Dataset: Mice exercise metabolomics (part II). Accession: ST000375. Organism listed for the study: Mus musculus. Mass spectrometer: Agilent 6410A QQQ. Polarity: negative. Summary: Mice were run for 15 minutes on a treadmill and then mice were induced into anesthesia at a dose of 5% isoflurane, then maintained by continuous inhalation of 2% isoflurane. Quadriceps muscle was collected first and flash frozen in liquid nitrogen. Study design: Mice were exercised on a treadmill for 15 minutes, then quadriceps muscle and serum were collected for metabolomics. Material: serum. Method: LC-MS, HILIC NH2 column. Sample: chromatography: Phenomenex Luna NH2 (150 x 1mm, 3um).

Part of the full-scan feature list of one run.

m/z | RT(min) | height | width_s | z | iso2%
332.916 | 21.96 | 1.1e3 | 13 | - | -
489.279 | 21.96 | 9.3e2 | 17 | - | -
806.991 | 21.96 | 7.9e2 | 26 | - | -
177.040 | 21.96 | 6.6e2 | 7 | - | -
176.046 | 21.98 | 1.2e3 | 13 | - | -
248.972 | 21.98 | 9.5e2 | 13 | - | -
352.858 | 21.98 | 6.9e2 | 9 | - | -
276.931 | 21.98 | 6.6e2 | 13 | - | -
212.933 | 22.09 | 8.1e2 | 21 | - | -
364.888 | 22.11 | 2.0e3 | 6 | - | -
337.900 | 22.11 | 1.5e3 | 7 | - | -
191.022 | 22.11 | 1.2e3 | 7 | - | -
219.847 | 22.11 | 1.1e3 | 7 | - | -
461.273 | 22.11 | 6.8e2 | 24 | - | -
171.143 | 22.11 | 6.4e2 | 13 | - | -
257.926 | 22.12 | 1.8e3 | 7 | - | -
197.810 | 22.12 | 1.8e3 | 6 | - | -
255.824 | 22.12 | 9.8e2 | 7 | - | -
503.280 | 22.12 | 9.6e2 | 29 | - | -
414.878 | 22.12 | 8.6e2 | 23 | - | -
209.938 | 22.14 | 1.5e3 | 6 | - | -
249.041 | 22.14 | 1.3e3 | 8 | - | -
199.806 | 22.14 | 1.1e3 | 6 | - | -
193.059 | 22.14 | 7.9e2 | 25 | - | -
331.919 | 22.14 | 7.1e2 | 7 | - | -
164.839 | 22.14 | 7.0e2 | 13 | - | -
290.909 | 22.14 | 6.6e2 | 12 | - | -
292.894 | 22.16 | 2.1e3 | 9 | - | -
283.268 | 22.16 | 1.4e3 | 16 | - | -
380.907 | 22.16 | 6.8e2 | 12 | - | -
257.821 | 22.17 | 1.3e3 | 8 | - | -
157.125 | 22.17 | 1.2e3 | 6 | - | -
299.820 | 22.17 | 9.2e2 | 7 | - | -
230.920 | 22.17 | 7.3e2 | 12 | - | -
115.079 | 22.17 | 6.5e2 | 12 | - | -
332.917 | 22.19 | 1.0e3 | 8 | - | -
487.286 | 22.21 | 1.3e3 | 27 | - | -
199.811 | 22.21 | 9.7e2 | 19 | - | -
186.978 | 22.21 | 6.5e2 | 14 | - | -
257.825 | 22.22 | 1.4e3 | 22 | - | -
162.843 | 22.22 | 1.2e3 | 10 | - | -
366.889 | 22.22 | 1.1e3 | 15 | - | -
372.974 | 22.22 | 1.0e3 | 27 | - | -
313.910 | 22.22 | 1.0e3 | 11 | - | -
261.060 | 22.22 | 9.7e2 | 12 | - | -
289.917 | 22.22 | 9.0e2 | 15 | - | -
160.848 | 22.24 | 1.5e3 | 18 | - | -
214.921 | 22.24 | 1.4e3 | 12 | - | -
311.914 | 22.24 | 1.2e3 | 13 | - | -
255.827 | 22.26 | 1.2e3 | 18 | - | -
285.106 | 22.26 | 8.4e2 | 20 | - | -
398.870 | 22.26 | 7.0e2 | 11 | - | -
152.943 | 22.26 | 6.6e2 | 26 | - | -
209.941 | 22.27 | 2.0e3 | 12 | - | -
344.000 | 22.27 | 1.1e3 | 20 | - | -
433.295 | 22.27 | 7.9e2 | 15 | - | -
338.900 | 22.31 | 1.3e3 | 19 | - | -
313.914 | 22.31 | 1.2e3 | 7 | - | -
196.909 | 22.31 | 1.2e3 | 19 | - | -
442.871 | 22.31 | 7.4e2 | 18 | - | -
488.295 | 22.31 | 6.7e2 | 8 | - | -
310.907 | 22.32 | 1.9e3 | 20 | - | -
982.998 | 22.32 | 1.1e3 | 24 | 1 | -
248.978 | 22.32 | 9.6e2 | 12 | - | -
174.064 | 22.32 | 7.0e2 | 16 | - | -
156.951 | 22.34 | 7.3e2 | 11 | - | -
329.930 | 22.34 | 6.8e2 | 11 | - | -
173.965 | 22.36 | 2.1e3 | 15 | - | -
283.272 | 22.36 | 1.5e3 | 9 | - | -
259.927 | 22.36 | 1.4e3 | 16 | - | -
191.027 | 22.36 | 1.3e3 | 15 | - | -
260.927 | 22.36 | 1.0e3 | 10 | - | -
311.918 | 22.36 | 9.6e2 | 5 | - | -
276.939 | 22.36 | 8.2e2 | 7 | - | -
186.982 | 22.36 | 7.2e2 | 11 | - | -
116.966 | 22.37 | 7.4e2 | 24 | - | -
214.918 | 22.39 | 1.6e3 | 21 | - | -
331.925 | 22.39 | 7.6e2 | 15 | - | -
350.865 | 22.39 | 6.9e2 | 11 | - | -
171.142 | 22.39 | 6.5e2 | 35 | - | -
176.051 | 22.41 | 1.4e3 | 20 | - | -
162.841 | 22.44 | 1.4e3 | 12 | - | -
219.848 | 22.44 | 8.1e2 | 6 | - | -
157.128 | 22.46 | 1.4e3 | 21 | - | -
248.975 | 22.46 | 1.4e3 | 7 | - | -
261.062 | 22.46 | 9.5e2 | 12 | - | -
197.811 | 22.47 | 2.0e3 | 54 | - | -
209.937 | 22.47 | 1.6e3 | 8 | - | -
230.919 | 22.47 | 6.4e2 | 5 | - | -
343.997 | 22.49 | 1.0e3 | 9 | - | -
177.043 | 22.49 | 6.5e2 | 43 | - | -
398.866 | 22.51 | 8.0e2 | 56 | - | -
332.919 | 22.52 | 1.4e3 | 39 | - | -
116.964 | 22.52 | 1.0e3 | 23 | - | -
331.922 | 22.52 | 8.6e2 | 19 | - | -
221.842 | 22.52 | 8.1e2 | 13 | - | -
211.935 | 22.52 | 7.1e2 | 28 | - | -
176.047 | 22.54 | 1.2e3 | 9 | - | -
285.100 | 22.54 | 8.7e2 | 16 | - | -
477.264 | 22.54 | 8.7e2 | 44 | - | -
461.268 | 22.54 | 6.7e2 | 22 | - | -
338.899 | 22.57 | 1.5e3 | 11 | - | -
255.823 | 22.57 | 1.3e3 | 21 | - | -
578.818 | 22.57 | 6.7e2 | 41 | - | -
261.057 | 22.59 | 9.4e2 | 5 | - | -
293.895 | 22.59 | 7.9e2 | 44 | - | -
294.893 | 22.59 | 6.4e2 | 8 | - | -
162.843 | 22.62 | 1.5e3 | 77 | - | -
272.886 | 22.62 | 1.4e3 | 27 | - | -
289.914 | 22.62 | 9.6e2 | 30 | - | -
287.916 | 22.64 | 2.1e3 | 70 | - | -
335.907 | 22.64 | 1.9e3 | 51 | - | -
366.888 | 22.64 | 1.2e3 | 15 | - | -
194.910 | 22.64 | 8.4e2 | 5 | - | -
212.933 | 22.64 | 7.5e2 | 12 | - | -
134.896 | 22.64 | 7.1e2 | 9 | - | -
442.868 | 22.64 | 6.8e2 | 16 | - | -
155.951 | 22.66 | 1.4e3 | 53 | - | -
196.907 | 22.66 | 1.1e3 | 29 | - | -
221.845 | 22.66 | 8.2e2 | 7 | - | -
318.887 | 22.66 | 7.6e2 | 32 | - | -
433.301 | 22.66 | 6.6e2 | 4 | - | -
164.838 | 22.66 | 6.4e2 | 21 | - | -
249.041 | 22.67 | 1.4e3 | 30 | - | -
274.886 | 22.67 | 9.1e2 | 8 | - | -
290.905 | 22.67 | 7.1e2 | 8 | - | -
174.960 | 22.69 | 2.1e3 | 68 | - | -
503.284 | 22.69 | 9.0e2 | 8 | - | -
256.238 | 22.69 | 7.6e2 | 15 | - | -
152.939 | 22.69 | 6.7e2 | 30 | - | -
209.937 | 22.71 | 1.8e3 | 11 | - | -
199.808 | 22.71 | 9.8e2 | 22 | - | -
194.935 | 22.72 | 9.3e2 | 7 | - | -
219.849 | 22.72 | 8.8e2 | 8 | - | -
186.976 | 22.72 | 6.5e2 | 26 | - | -
160.845 | 22.74 | 1.5e3 | 88 | - | -
157.127 | 22.74 | 1.1e3 | 16 | - | -
332.921 | 22.76 | 1.4e3 | 19 | - | -
255.827 | 22.76 | 1.1e3 | 12 | - | -
366.893 | 22.76 | 1.1e3 | 40 | - | -
193.056 | 22.77 | 9.2e2 | 22 | - | -
212.931 | 22.77 | 6.8e2 | 7 | - | -
248.974 | 22.81 | 1.1e3 | 17 | - | -
331.925 | 22.81 | 7.9e2 | 7 | - | -
257.926 | 22.82 | 2.1e3 | 23 | - | -
176.049 | 22.82 | 1.5e3 | 34 | - | -
442.873 | 22.82 | 7.9e2 | 30 | - | -
211.935 | 22.82 | 7.5e2 | 16 | - | -
338.905 | 22.84 | 1.4e3 | 8 | - | -
156.953 | 22.84 | 9.4e2 | 7 | - | -
329.931 | 22.84 | 8.4e2 | 6 | - | -
193.063 | 22.84 | 6.4e2 | 7 | - | -
337.902 | 22.86 | 1.8e3 | 64 | - | -
191.022 | 22.86 | 1.2e3 | 42 | - | -
116.967 | 22.86 | 9.3e2 | 8 | - | -
489.280 | 22.86 | 8.3e2 | 74 | - | -
219.850 | 22.86 | 8.0e2 | 7 | - | -
199.809 | 22.87 | 9.1e2 | 12 | - | -
221.847 | 22.87 | 6.7e2 | 31 | - | -
474.845 | 22.91 | 1.7e3 | 59 | - | -
331.920 | 22.91 | 9.7e2 | 28 | - | -
290.912 | 22.91 | 7.7e2 | 8 | - | -
257.821 | 22.92 | 1.2e3 | 54 | - | -
157.124 | 22.92 | 1.1e3 | 8 | - | -
156.948 | 22.92 | 1.1e3 | 13 | - | -
370.871 | 22.92 | 9.6e2 | 43 | - | -
380.906 | 22.92 | 8.8e2 | 20 | - | -
441.872 | 22.92 | 6.4e2 | 36 | - | -
209.939 | 22.94 | 1.7e3 | 9 | - | -
314.908 | 22.96 | 2.1e3 | 43 | - | -
214.918 | 22.96 | 1.7e3 | 52 | - | -
380.910 | 22.96 | 8.2e2 | 9 | - | -
578.814 | 22.96 | 6.9e2 | 24 | - | -
311.915 | 22.97 | 1.5e3 | 40 | - | -
260.923 | 22.97 | 1.2e3 | 22 | - | -
274.883 | 22.97 | 9.4e2 | 29 | - | -
257.928 | 22.99 | 1.9e3 | 12 | - | -
289.913 | 22.99 | 1.2e3 | 11 | - | -
352.857 | 22.99 | 7.4e2 | 9 | - | -
173.961 | 23.01 | 2.1e3 | 52 | - | -
297.826 | 23.01 | 1.4e3 | 94 | - | -
116.964 | 23.02 | 9.0e2 | 12 | - | -
59.017 | 23.02 | 7.4e2 | 39 | - | -
343.998 | 23.04 | 1.1e3 | 28 | - | -
285.102 | 23.04 | 1.0e3 | 21 | - | -
395.870 | 23.04 | 8.4e2 | 63 | - | -
503.280 | 23.04 | 8.4e2 | 46 | 1 | -
293.894 | 23.04 | 7.4e2 | 8 | - | -
338.899 | 23.06 | 1.6e3 | 28 | - | -
329.925 | 23.06 | 8.9e2 | 36 | - | -
186.980 | 23.06 | 7.9e2 | 17 | - | -
283.267 | 23.07 | 1.6e3 | 43 | 1 | -
198.959 | 23.07 | 1.3e3 | 81 | - | -
475.846 | 23.07 | 8.1e2 | 39 | - | -
318.889 | 23.09 | 8.4e2 | 10 | - | -
476.844 | 23.09 | 6.5e2 | 30 | - | -
372.974 | 23.11 | 1.0e3 | 39 | - | -
193.060 | 23.11 | 8.8e2 | 12 | - | -
199.807 | 23.11 | 8.8e2 | 13 | - | -
115.079 | 23.11 | 7.0e2 | 59 | - | -
